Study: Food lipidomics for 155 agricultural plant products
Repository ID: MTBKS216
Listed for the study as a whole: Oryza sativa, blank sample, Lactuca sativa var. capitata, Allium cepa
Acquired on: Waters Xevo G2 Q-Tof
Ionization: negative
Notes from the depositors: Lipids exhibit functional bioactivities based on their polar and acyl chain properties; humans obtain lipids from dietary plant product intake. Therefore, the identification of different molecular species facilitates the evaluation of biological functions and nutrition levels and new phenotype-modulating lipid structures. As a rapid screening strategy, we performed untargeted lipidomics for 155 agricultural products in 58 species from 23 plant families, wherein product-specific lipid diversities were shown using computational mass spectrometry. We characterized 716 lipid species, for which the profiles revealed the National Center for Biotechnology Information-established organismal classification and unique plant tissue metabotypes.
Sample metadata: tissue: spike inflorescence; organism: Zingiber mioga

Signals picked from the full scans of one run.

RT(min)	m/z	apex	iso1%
0.49	255.8224	3.2e2	-
0.50	221.8420	7.4e2	-
0.50	726.2331	3.2e2	-
0.50	511.2592	8.7e2	-
0.50	322.7163	4.4e2	-
0.51	109.0392	7.9e2	-
0.51	239.0656	4.3e2	-
0.51	512.2698	3.7e2	-
0.52	349.1963	6.8e2	-
0.52	257.8180	4.6e2	-
0.52	325.2071	3.8e2	-
0.52	143.0337	4.5e2	-
0.52	158.9778	4.2e2	-
0.53	100.9340	7.5e2	-
0.53	562.2755	5.1e2	-
0.53	341.1035	4.7e2	-
0.53	289.0711	4.0e2	-
0.53	404.2464	3.2e2	-
0.53	536.2822	2.7e2	-
0.54	160.8415	8.8e2	-
0.54	388.2119	8.1e2	-
0.54	328.2188	6.9e2	-
0.54	445.2717	4.4e2	-
0.54	206.9721	4.2e2	-
0.54	623.1440	4.2e2	-
0.54	387.1121	2.8e2	-
0.54	406.2255	9.2e2	-
0.54	317.2081	5.8e2	-
0.55	329.2331	6.0e2	-
0.55	497.2804	3.8e2	-
0.55	320.7148	3.9e2	-
0.56	101.0238	6.3e2	-
0.56	161.0467	7.3e2	-
0.56	113.0229	6.3e2	-
0.56	325.2036	5.6e2	-
0.56	582.2923	4.3e2	-
0.56	267.9492	3.9e2	-
0.56	341.0449	3.1e2	-
0.56	161.0425	8.0e2	-
0.56	255.8186	5.5e2	-
0.56	143.0331	5.0e2	-
0.56	421.2430	4.9e2	-
0.56	705.3389	2.6e2	-
0.57	303.9227	7.8e2	-
0.57	657.2607	6.8e2	-
0.57	595.2502	4.4e2	-
0.57	206.9745	3.3e2	-
0.57	550.2995	2.7e2	-
0.57	317.2142	1.0e3	-
0.57	305.9215	6.4e2	-
0.57	449.1066	5.2e2	-
0.57	267.9433	4.0e2	-
0.57	329.0849	3.7e2	-
0.57	625.1404	3.0e2	-
0.58	119.0308	6.1e2	-
0.59	658.1201	7.8e2	-
0.59	329.0938	3.3e2	-
0.59	242.0515	3.2e2	-
0.59	178.9756	7.7e2	-
0.59	623.1421	7.7e2	-
0.59	473.3155	7.0e2	-
0.59	195.8116	6.1e2	-
0.59	501.3333	4.6e2	-
0.60	929.5251	2.8e2	-
0.60	388.2156	9.8e2	-
0.60	353.2292	4.3e2	-
0.60	148.0518	3.8e2	-
0.60	101.9331	3.8e2	-
0.61	445.2667	8.4e2	-
0.61	583.0842	3.3e2	-
0.61	487.3324	2.7e2	-
0.61	582.2990	1.0e3	-
0.61	161.0448	7.2e2	-
0.62	305.9094	5.9e2	-
0.62	181.0671	4.3e2	-
0.62	437.2608	2.9e2	-
0.62	303.9209	8.1e2	-
0.62	291.1990	6.3e2	-
0.62	206.9707	6.0e2	-
0.62	662.1183	4.0e2	-
0.62	134.0364	3.2e2	-
0.62	219.8429	8.0e2	-
0.62	353.2330	5.0e2	-
0.62	847.4859	4.3e2	-
0.63	474.0632	6.7e2	-
0.63	421.2491	3.8e2	-
0.64	113.0190	5.7e2	-
0.64	333.2025	4.4e2	-
0.64	445.2331	3.7e2	-
0.65	657.2533	1.1e3	-
0.65	622.1449	9.5e2	-
0.65	501.3470	8.1e2	-
0.65	191.0178	6.6e2	-
0.65	215.0302	2.8e2	-
0.66	402.2233	8.1e2	-
0.66	289.0686	6.5e2	-
0.66	210.9491	6.1e2	-
0.66	464.2416	3.9e2	-
0.66	136.0498	3.6e2	-
0.66	142.8794	4.3e2	-
0.67	676.3158	4.6e2	-
0.69	482.3059	1.0e3	23
0.69	510.0421	8.6e2	-
0.69	293.1767	6.5e2	-
0.70	197.8086	1.0e3	-
0.70	436.2598	7.8e2	-
0.70	109.0426	3.6e2	-
0.71	195.8089	9.1e2	-
0.71	476.0599	7.5e2	-
0.71	160.8426	4.3e2	-
0.72	365.1953	7.4e2	-
0.72	178.9789	4.4e2	-
0.72	420.2427	1.1e3	-
0.72	348.2098	5.8e2	-
0.73	333.2105	5.7e2	-
0.73	379.2077	5.3e2	-
0.73	511.0445	3.0e2	-
0.74	405.2395	7.2e2	-
0.74	492.2669	5.1e2	-
0.74	435.2659	4.2e2	-
0.74	289.0762	4.0e2	-
0.75	456.2389	4.0e2	-
0.76	446.2602	1.1e3	-
0.76	293.1811	1.0e3	-
0.76	397.2269	5.9e2	31
0.76	691.3225	4.7e2	-
0.77	445.2736	1.0e3	-
0.77	221.8368	7.7e2	-
0.77	512.0397	7.6e2	37
0.77	351.2101	5.5e2	-
0.77	474.3135	3.5e2	-
0.77	324.7091	2.9e2	-
0.78	456.3065	6.6e2	-
0.79	109.0402	6.0e2	-
0.79	199.8011	5.3e2	-
0.79	501.3499	5.2e2	-
0.80	448.2811	4.4e2	-
0.80	322.7135	3.6e2	-
0.81	321.2032	5.6e2	-
0.81	435.2608	3.5e2	-
0.81	344.2168	3.2e2	-
0.81	416.2477	2.6e2	-
0.81	402.2290	9.4e2	-
0.81	305.2119	5.4e2	-
0.81	384.2482	4.7e2	-
0.81	375.2415	4.2e2	-
0.81	691.3373	3.2e2	-
0.81	438.0838	3.2e2	-
0.83	462.0984	5.3e2	-
0.83	255.8199	4.6e2	-
0.84	199.8067	6.8e2	-
0.85	420.2361	9.3e2	-
0.85	419.2311	7.4e2	-
0.85	690.3302	7.4e2	-
0.85	379.2149	6.3e2	-
0.85	307.1919	6.1e2	-
0.85	299.1983	3.5e2	-
0.85	436.0891	3.5e2	-
0.85	691.3231	3.4e2	-
0.86	537.0802	2.6e2	-
0.87	452.2658	4.0e2	-
0.87	497.0438	3.1e2	-
0.87	148.0508	3.1e2	-
0.88	322.7137	4.8e2	-
0.88	372.2178	3.7e2	-
0.88	496.2745	3.4e2	-
0.88	130.0428	3.2e2	-
0.88	369.1872	3.1e2	-
0.89	219.8421	1.0e3	-
0.89	386.1972	5.6e2	-
0.89	121.0406	4.0e2	-
0.89	206.9750	3.5e2	-
0.89	372.2111	3.2e2	-
0.91	559.1369	7.3e2	-
0.91	257.8172	4.6e2	-
0.91	461.2674	3.9e2	-
0.91	144.8799	3.8e2	-
0.92	581.0727	3.9e2	36
0.94	475.2391	5.4e2	-
0.94	517.2687	4.7e2	-
0.94	162.8388	3.7e2	-
0.96	433.2817	1.1e3	-
0.96	313.2378	4.2e2	-
0.98	319.2270	1.1e3	-
0.98	337.2016	4.6e2	-
0.98	433.1176	2.7e2	-
0.99	265.1488	9.4e2	-
0.99	690.3284	5.5e2	-
0.99	511.0364	4.7e2	-
0.99	458.0700	4.3e2	-
1.01	559.1432	8.0e2	-
1.01	595.0983	7.0e2	-
1.01	255.8201	5.4e2	-
1.01	527.0660	5.4e2	-
1.01	160.8422	4.9e2	-
1.01	461.2785	4.2e2	-
1.01	416.2823	3.6e2	-
1.04	547.0817	6.8e2	-
1.04	448.2751	6.0e2	-
1.04	535.0722	4.0e2	-
